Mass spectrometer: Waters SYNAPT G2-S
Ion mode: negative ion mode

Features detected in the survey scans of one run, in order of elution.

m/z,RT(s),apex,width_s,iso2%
820.621,601,2.6e2,44,-
728.707,604,6.6e2,60,-
434.846,604,6.2e2,45,-
585.798,604,4.5e2,113,-
618.742,604,4.4e2,49,-
554.845,604,4.3e2,74,-
824.686,604,3.5e2,44,-
184.863,604,3.4e2,77,-
762.657,604,3.2e2,102,-
321.204,604,3.1e2,28,-
520.901,604,2.7e2,81,-
844.623,604,2.5e2,60,-
340.199,604,2.4e2,69,-
367.903,604,2.0e2,53,-
417.877,604,1.9e2,25,-
616.733,609,8.4e2,45,-
686.720,609,5.7e2,37,-
539.034,609,5.7e2,24,-
626.776,609,5.6e2,65,-
780.718,609,5.3e2,150,-
354.834,609,5.1e2,60,-
306.914,609,4.7e2,53,-
569.823,609,4.2e2,69,-
464.786,609,3.6e2,70,-
834.652,609,2.5e2,53,-
849.646,609,1.8e2,49,-
836.663,613,1.3e3,24,-
381.226,613,1.0e3,50,-
328.806,613,8.0e2,74,-
786.648,613,4.7e2,28,-
721.769,613,4.1e2,45,-
662.724,613,3.9e2,57,-
637.811,613,3.3e2,90,-
187.096,613,3.0e2,53,-
401.905,613,3.0e2,53,-
795.690,613,3.0e2,44,-
464.803,613,2.4e2,62,-
294.179,613,2.1e2,17,-
186.917,613,2.0e2,28,-
114.949,618,1.1e3,252,-
